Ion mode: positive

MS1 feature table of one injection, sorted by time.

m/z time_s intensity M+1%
744.250 307 1.7e1 -
111.982 307 1.7e1 -
115.969 307 1.4e1 -
102.010 307 6.8e0 -
159.968 308 1.1e1 -
788.203 308 1.1e1 -
133.103 309 1.9e1 -
799.178 311 3.9e1 -
102.094 311 2.0e1 -
114.970 311 1.2e1 -
145.934 311 1.1e1 -
112.018 312 1.8e1 -
594.260 312 1.4e1 -
433.116 313 3.6e1 -
100.510 313 1.9e1 -
110.023 313 1.6e1 -
550.244 313 9.1e0 -
102.012 313 1.0e1 -
351.079 314 2.1e1 -
209.158 314 2.7e1 -
263.978 314 2.2e1 -
191.141 314 1.5e1 -
185.985 315 1.6e1 -
589.096 317 2.2e1 -
142.956 317 8.1e0 -
1531.319 318 3.5e1 -
546.053 318 2.1e1 -
184.974 318 7.0e0 -
522.258 318 2.5e1 -
1009.210 318 2.2e1 -
332.091 318 2.0e1 -
115.967 318 1.4e1 -
492.337 318 1.0e1 -
102.090 319 2.4e1 -
130.016 319 8.1e0 -
713.227 319 8.1e0 -
416.276 321 2.7e1 -
139.970 321 1.5e1 -
100.013 321 5.1e0 -
137.093 321 1.1e1 -
133.102 322 3.3e1 -
184.992 323 1.0e1 -
111.986 324 1.7e1 -
130.970 325 4.6e1 -
186.962 325 3.1e1 -
521.246 326 8.1e0 -
112.966 327 1.2e1 -
114.971 327 1.1e1 -
719.229 328 4.4e1 35
115.965 328 1.1e1 -
509.137 328 1.0e1 -
185.989 329 1.4e1 -
145.938 329 1.4e1 -
963.283 330 1.1e1 -
331.087 331 3.2e1 -
112.955 332 1.3e1 -
714.208 332 1.1e1 -
140.959 332 5.2e0 -
692.216 333 1.5e1 -
801.224 334 2.7e1 -
186.962 334 3.1e1 -
715.194 334 1.8e1 -
666.218 334 8.1e0 -
155.005 335 2.6e1 -
130.012 335 1.0e1 -
111.523 335 8.1e0 -
115.967 337 1.5e1 -
159.968 337 1.1e1 -
158.006 338 2.3e1 -
660.212 338 4.5e1 30
130.970 338 4.4e1 -
201.014 338 2.2e1 -
719.225 339 4.7e1 45
111.520 339 9.3e0 -
128.955 340 4.4e1 -
112.020 340 2.1e1 -
112.520 340 5.1e0 -
102.093 340 2.5e1 -
155.003 341 3.6e1 -
114.970 341 1.0e1 -
172.002 342 8.1e0 -
692.240 343 1.0e1 -
184.985 343 1.0e1 -
111.986 344 1.8e1 -
110.018 345 2.6e1 -
159.973 346 1.5e1 -
213.154 346 3.4e1 -
111.523 346 8.1e0 -
117.937 347 5.5e0 -
182.983 348 1.6e1 -
145.936 348 1.3e1 -
659.178 348 1.3e1 -
613.317 348 7.1e0 -
112.018 349 2.4e1 -
159.967 349 1.4e1 -
741.221 349 7.1e0 -
155.006 350 3.1e1 -
102.033 350 8.3e0 -
210.026 351 1.5e1 -
169.974 351 1.0e1 -
